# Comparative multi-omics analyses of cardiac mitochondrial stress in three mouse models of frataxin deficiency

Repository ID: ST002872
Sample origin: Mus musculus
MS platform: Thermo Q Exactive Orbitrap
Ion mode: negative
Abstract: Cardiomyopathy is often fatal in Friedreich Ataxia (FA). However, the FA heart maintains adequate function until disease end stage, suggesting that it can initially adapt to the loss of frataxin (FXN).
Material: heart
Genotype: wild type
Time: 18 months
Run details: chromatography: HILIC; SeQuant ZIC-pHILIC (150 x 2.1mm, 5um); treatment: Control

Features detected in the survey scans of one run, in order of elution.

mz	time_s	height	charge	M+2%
255.075	740	1.6e5	-	-
659.040	740	1.5e5	1	-
598.036	740	1.2e5	1	-
848.093	740	9.0e4	-	-
273.038	740	7.6e4	-	-
216.013	740	4.9e4	-	-
352.082	740	4.4e4	-	-
514.068	740	4.1e4	-	-
475.046	740	3.4e4	-	-
70.787	740	2.3e4	-	-
166.994	740	2.1e4	-	-
515.055	742	1.8e5	1	-
750.057	742	9.1e4	-	-
533.067	742	8.9e4	1	-
347.002	742	6.5e4	-	-
83.014	742	6.2e4	-	-
127.003	742	5.8e4	-	-
730.062	742	4.6e4	-	-
151.514	742	4.0e4	-	-
129.092	742	3.2e4	-	-
148.015	742	3.0e4	-	-
329.124	742	2.5e4	-	-
165.040	743	2.9e5	-	-
508.011	743	1.9e5	1	23
85.029	743	1.9e5	-	-
387.118	743	8.7e4	-	-
116.983	743	7.9e4	-	-
168.991	743	7.0e4	-	-
158.924	743	5.6e4	-	-
152.010	743	5.4e4	-	-
203.067	743	4.5e4	-	-
130.999	743	4.0e4	-	-
202.026	743	3.7e4	-	-
147.036	743	3.2e4	-	-
331.007	743	3.0e4	-	-
256.236	743	2.8e4	-	-
125.900	743	2.7e4	-	-
208.054	743	2.5e4	-	-
100.988	743	2.5e4	-	-
106.508	744	8.0e4	-	-
505.001	744	4.4e4	-	-
437.006	744	3.7e4	-	-
130.042	744	3.0e4	-	-
370.054	744	3.0e4	-	-
187.025	744	2.5e4	-	-
613.140	745	1.8e5	1	-
252.018	745	1.4e5	-	-
361.018	745	8.8e4	-	-
425.790	745	3.8e4	-	-
152.046	745	3.2e4	-	-
94.787	745	3.2e4	-	-
219.034	745	3.1e4	-	-
426.248	745	3.0e4	-	-
145.087	745	2.2e4	-	-
875.033	747	2.2e5	1	-
453.065	747	1.8e5	1	-
670.057	747	1.3e5	-	-
420.072	747	8.2e4	1	-
666.064	747	5.6e4	-	-
463.977	747	3.4e4	-	-
606.023	747	3.2e4	-	-
118.918	747	2.7e4	-	-
142.998	747	2.7e4	-	-
97.041	747	2.4e4	-	-
504.000	748	2.1e5	-	-
253.050	748	1.5e5	-	-
897.015	748	4.6e4	-	-
441.033	748	4.0e4	-	-
204.051	748	3.6e4	-	-
549.053	748	3.0e4	-	-
173.129	748	2.9e4	-	-
365.012	748	2.8e4	-	-
508.061	748	2.5e4	-	-
364.984	748	2.5e4	-	-
356.579	749	1.1e5	-	-
186.041	749	9.4e4	-	-
872.082	749	6.6e4	-	-
294.993	749	4.3e4	-	-
217.003	749	3.9e4	-	-
147.036	749	2.8e4	-	-
637.110	749	2.8e4	-	-
372.971	749	2.7e4	-	-
152.072	749	2.2e4	-	-
714.165	750	3.8e4	-	-
468.058	750	3.2e4	-	-
423.023	750	2.3e4	-	-
185.045	750	2.3e4	-	-
439.049	750	2.2e4	-	-
159.103	750	2.1e4	-	-
302.533	752	3.0e5	-	-
628.056	752	7.9e4	-	-
313.004	752	5.7e4	-	-
467.034	752	5.0e4	-	-
530.008	752	4.3e4	-	-
119.039	752	3.8e4	-	-
231.027	752	3.5e4	-	-
211.035	752	2.6e4	-	-
193.035	752	2.3e4	-	-
159.030	753	5.7e4	-	-
421.039	753	4.4e4	-	-
150.001	753	4.1e4	-	-
173.009	754	1.9e5	-	-
416.051	754	1.5e5	-	-
434.061	754	1.1e5	-	-
330.953	754	6.4e4	-	-
774.069	754	5.6e4	-	-
366.973	754	3.8e4	-	-
545.981	755	1.6e5	-	-
396.037	755	1.3e5	-	-
290.034	755	7.6e4	-	-
454.043	755	6.8e4	-	-
484.053	755	5.9e4	-	-
225.022	755	5.5e4	-	-
399.046	755	4.1e4	-	-
79.957	755	3.8e4	-	-
219.062	755	3.5e4	-	-
245.012	755	3.0e4	-	-
451.049	755	2.8e4	-	-
189.052	757	1.7e5	-	-
643.958	757	1.6e5	-	-
432.045	757	1.1e5	-	-
449.054	757	7.6e4	-	-
741.935	757	6.6e4	-	-
485.101	757	4.8e4	-	-
334.955	757	3.2e4	-	-
341.004	757	2.9e4	-	-
445.017	758	3.0e5	1	-
621.975	758	1.7e5	-	-
326.989	758	1.2e5	-	-
236.957	758	7.3e4	-	-
442.017	758	4.4e4	-	-
199.022	758	4.0e4	-	-
542.993	758	3.6e4	-	-
234.941	759	1.5e5	-	-
117.026	759	1.2e5	-	-
138.980	759	8.5e4	-	-
136.964	759	6.9e4	-	-
98.967	759	6.6e4	-	-
366.960	759	6.5e4	-	-
193.017	759	6.3e4	-	-
719.953	759	5.4e4	-	-
402.995	759	5.1e4	-	-
444.033	759	3.2e4	-	-
686.051	759	3.1e4	-	-
125.044	759	3.0e4	-	-
116.713	759	3.0e4	-	-
268.983	760	3.0e5	-	-
417.938	760	1.5e5	-	-
236.978	760	9.8e4	-	-
218.946	760	9.7e4	-	-
96.960	760	6.6e4	-	-
396.046	760	5.5e4	-	-
237.988	760	4.5e4	-	-
135.945	761	2.6e5	-	-
298.069	761	2.4e5	-	-
122.025	761	2.0e5	-	-
420.022	761	6.8e4	-	-
176.928	761	6.6e4	-	-
195.020	761	5.0e4	-	-
429.050	761	2.7e4	-	-
156.991	763	2.1e5	-	-
132.946	763	2.0e5	-	-
322.044	763	2.0e5	-	-
158.925	763	1.4e5	-	-
178.940	763	1.2e5	-	-
273.038	763	7.3e4	-	-
684.831	763	6.3e4	-	-
392.904	763	4.7e4	-	-
428.856	763	4.5e4	-	-
436.827	763	3.6e4	-	-
192.103	763	3.1e4	-	-
252.993	763	3.0e4	-	-
586.854	764	1.4e5	-	-
398.886	764	1.2e5	-	-
245.007	764	1.1e5	-	-
134.943	764	7.9e4	-	-
117.030	764	7.0e4	-	-
496.863	764	6.1e4	-	-
371.015	764	4.3e4	-	-
166.014	764	3.9e4	-	-
706.812	764	3.8e4	-	-
254.034	764	3.6e4	-	-
274.913	764	2.7e4	-	-
112.040	765	1.5e5	-	-
478.922	765	1.0e5	-	-
608.836	765	9.4e4	-	-
117.011	765	9.4e4	-	-
96.974	765	8.2e4	-	-
576.898	765	5.5e4	-	-
96.963	765	4.7e4	-	-
198.959	765	3.9e4	-	-
397.889	765	3.3e4	-	-
149.061	765	3.3e4	-	-
782.808	765	2.9e4	-	-
96.977	765	2.9e4	-	-
421.005	765	2.7e4	-	-
241.217	765	2.6e4	-	-
96.945	766	8.9e4	-	-
127.004	766	7.6e4	-	-
194.876	766	6.0e4	-	-
